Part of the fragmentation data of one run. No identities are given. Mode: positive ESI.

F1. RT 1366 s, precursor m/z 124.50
55.053 34
59.048 100
60.044 36
65.038 95
72.081 31
73.064 84
77.038 79
79.053 38
91.053 55
93.057 64
106.065 36
107.070 48
108.080 80
109.009 62
109.073 30
121.029 31
121.089 31
122.095 95

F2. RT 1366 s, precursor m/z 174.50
55.054 16
57.069 11
69.069 23
73.063 9
91.054 10
93.067 15
95.084 10
102.091 14
107.083 16
135.115 35
149.022 27
153.127 26
158.095 10
158.153 100
159.156 15
163.141 20
170.094 12
172.104 11

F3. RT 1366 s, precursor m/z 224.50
57.071 24
67.055 31
79.054 30
81.070 39
93.071 25
95.086 33
121.101 30
123.116 23
131.087 23
133.102 36
135.117 37
145.103 24
149.025 100
163.149 37
177.056 22
189.164 33
205.158 68
207.173 44

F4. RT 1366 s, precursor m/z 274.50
57.070 9
67.055 18
81.070 23
93.071 8
95.086 23
109.102 11
121.103 13
123.117 10
135.117 11
137.134 8
147.118 9
149.025 100
150.028 10
245.229 12
251.200 10
263.240 20
270.281 23
271.282 9

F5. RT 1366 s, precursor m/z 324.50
69.069 26
81.069 33
95.085 32
97.101 24
109.100 26
121.101 34
135.115 26
185.120 35
245.226 50
259.210 26
263.240 52
281.249 100
282.250 40
311.229 24
312.359 34
313.280 32
319.270 34
321.280 87

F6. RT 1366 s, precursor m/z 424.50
171.137 15
377.340 22
387.329 20
389.344 38
391.352 21
397.346 16
401.340 18
403.358 40
405.372 42
406.361 15
407.346 32
411.325 25
413.341 53
414.343 24
415.359 100
416.364 29
417.348 20
419.348 17

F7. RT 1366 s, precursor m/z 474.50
391.360 18
397.349 16
405.376 13
415.359 100
416.363 43
417.366 9
431.356 13
433.369 85
434.374 41
435.375 13
449.366 9
451.380 19
457.369 9
459.384 9
467.376 13
469.390 40
470.394 20
471.384 9

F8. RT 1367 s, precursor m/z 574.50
277.218 12
279.234 34
281.249 14
521.429 14
539.447 17
549.455 19
550.456 12
551.374 15
555.440 12
557.456 100
558.463 52
559.376 17
559.470 27
560.472 11
561.407 23
563.431 37
564.436 16
567.463 15

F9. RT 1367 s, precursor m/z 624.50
279.233 26
557.454 27
575.471 57
576.472 25
593.480 35
603.433 35
604.436 21
605.421 58
606.427 36
607.431 38
608.465 23
609.461 26
610.186 29
613.428 100
614.433 42
615.456 62
616.458 32
617.474 22

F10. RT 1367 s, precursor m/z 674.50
439.202 8
495.264 28
496.267 12
551.326 33
552.328 14
607.388 44
608.394 23
609.389 7
650.449 5
651.450 15
652.456 6
653.454 5
659.477 3
663.451 100
664.456 58
665.459 18
666.460 4
671.425 3

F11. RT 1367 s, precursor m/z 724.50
453.357 13
495.271 11
551.326 19
607.396 37
608.399 13
663.458 100
664.456 50
701.411 97
702.412 43
703.420 20
706.479 13
708.512 17
709.512 32
710.524 12
715.527 14
717.486 12
721.515 24
722.533 29

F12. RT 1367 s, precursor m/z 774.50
223.066 18
281.053 33
297.085 18
341.020 25
355.072 66
356.076 28
357.069 19
371.104 100
372.105 34
373.103 26
429.095 35
430.094 21
445.124 44
446.124 25
503.109 29
504.110 18
741.202 26
742.196 17

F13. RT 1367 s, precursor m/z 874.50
355.068 41
356.066 26
357.064 23
371.104 40
372.097 26
373.096 22
429.082 26
447.118 22
851.248 92
852.254 100
853.248 64
854.237 31
855.575 40
857.572 34
858.574 20
865.602 17
868.599 23
871.175 38

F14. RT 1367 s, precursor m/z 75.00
50.014 5
51.022 10
52.028 6
53.001 17
53.037 22
55.052 7
58.028 9
58.063 8
59.048 68
60.043 100
61.035 22
63.998 5
65.038 12
67.051 9
69.043 41
70.064 17
72.080 10
73.062 10

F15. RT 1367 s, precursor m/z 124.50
59.049 87
60.045 36
65.039 94
67.047 40
72.081 32
73.065 100
77.039 85
79.055 36
91.054 45
92.050 28
93.058 59
106.066 52
107.074 41
108.078 97
109.013 80
109.072 33
121.085 36
122.094 84

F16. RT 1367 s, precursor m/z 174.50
55.055 21
57.070 13
67.054 10
69.070 17
73.064 12
79.054 12
81.069 11
93.065 17
102.090 16
107.083 11
135.115 27
149.024 22
153.128 18
158.098 11
158.154 100
159.157 17
163.148 12
170.099 9

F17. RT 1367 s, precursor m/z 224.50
67.053 44
79.054 39
81.069 57
93.068 47
95.084 51
119.085 46
121.101 47
133.100 36
135.118 45
145.101 33
149.024 94
161.132 36
163.148 54
189.164 59
205.160 100
207.033 37
207.175 74
219.175 33

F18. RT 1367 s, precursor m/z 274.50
57.069 6
67.053 11
69.069 6
81.069 15
95.085 13
109.101 7
121.101 9
123.116 7
133.101 7
135.117 8
137.132 7
149.024 100
150.027 9
205.088 6
245.229 11
251.202 10
263.238 16
270.281 23

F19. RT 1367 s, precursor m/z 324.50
69.069 25
81.070 30
95.084 40
121.099 33
133.098 42
245.225 43
263.236 47
281.248 100
282.251 37
295.234 28
303.269 25
307.263 26
312.359 63
313.280 54
317.248 25
319.270 33
321.277 66
322.280 31

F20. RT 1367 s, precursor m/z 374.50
81.070 28
95.086 33
149.024 100
266.999 66
338.342 32
343.268 29
355.071 98
355.271 26
356.071 34
357.070 28
357.284 30
363.303 40
365.297 36
368.316 28
369.307 27
369.347 31
370.342 30
371.321 28

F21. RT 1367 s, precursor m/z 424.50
377.344 15
387.333 17
389.343 37
391.355 20
397.349 18
401.344 19
403.360 41
404.358 14
405.373 47
406.377 16
407.350 28
411.326 19
413.344 48
414.348 17
415.360 100
416.363 26
417.350 19
419.357 21

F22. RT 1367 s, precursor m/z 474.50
391.359 22
397.350 15
405.376 16
415.359 100
416.364 39
431.356 13
433.370 84
434.375 42
435.378 11
441.373 10
449.365 12
451.381 21
457.372 14
459.384 11
465.371 11
467.378 19
469.391 44
470.395 25

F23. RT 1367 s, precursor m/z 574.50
279.231 28
281.246 11
463.368 11
521.427 11
539.443 17
549.450 17
550.454 14
551.373 18
555.441 12
557.454 100
558.459 55
559.374 20
559.465 25
561.404 20
562.410 12
563.428 32
564.432 15
567.462 11

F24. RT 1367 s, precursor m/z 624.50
279.231 21
557.454 27
575.465 56
576.464 24
591.459 22
593.474 37
603.422 42
604.434 31
605.420 70
606.422 36
607.429 43
609.461 33
610.187 25
613.425 100
614.430 47
615.454 79
616.460 38
617.477 33

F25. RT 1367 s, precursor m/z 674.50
439.202 8
495.265 28
496.270 12
551.329 35
552.333 17
553.340 4
607.392 46
608.393 26
609.394 5
650.453 6
651.456 12
652.466 5
653.466 6
655.428 3
663.454 100
664.460 63
665.460 19
666.463 5

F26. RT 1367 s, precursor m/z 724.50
453.363 12
551.325 19
607.391 36
608.395 12
663.455 100
664.460 46
665.458 10
701.411 90
702.412 47
703.418 26
705.497 15
707.481 11
708.510 21
709.516 12
714.532 23
719.513 11
721.503 16
722.524 15

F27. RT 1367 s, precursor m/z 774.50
223.066 16
281.053 32
341.020 24
355.072 70
356.074 29
357.071 24
371.104 100
372.106 40
373.101 24
429.092 39
430.092 20
445.123 47
446.123 28
503.110 26
504.109 16
741.200 24
742.197 21
743.197 17

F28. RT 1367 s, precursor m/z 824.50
281.052 27
341.023 34
355.068 100
356.071 30
371.102 87
429.081 25
445.119 34
800.626 31
801.161 38
802.583 53
803.605 26
804.559 24
813.529 32
815.211 49
815.525 45
816.210 33
817.603 29
819.560 36

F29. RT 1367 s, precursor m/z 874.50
355.067 47
356.072 31
371.102 43
372.099 21
373.099 24
431.084 16
445.115 27
446.109 19
816.209 23
851.256 100
852.255 78
853.217 15
854.240 22
855.580 22
856.591 18
857.558 23
871.663 19
872.630 40

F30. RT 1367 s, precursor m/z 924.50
371.105 11
900.627 13
904.598 48
907.536 18
908.651 33
909.549 13
912.601 22
915.744 13
916.642 100
917.540 13
917.647 42
917.707 20
918.674 45
920.627 9
921.480 13
922.029 47
922.337 13
922.599 31

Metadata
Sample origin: Homo sapiens
Acquired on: TripleTOF 5600+
Method: SWATH positive mode
Clinical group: NASH with hepatocellular carcinoma
Material: serum
Project: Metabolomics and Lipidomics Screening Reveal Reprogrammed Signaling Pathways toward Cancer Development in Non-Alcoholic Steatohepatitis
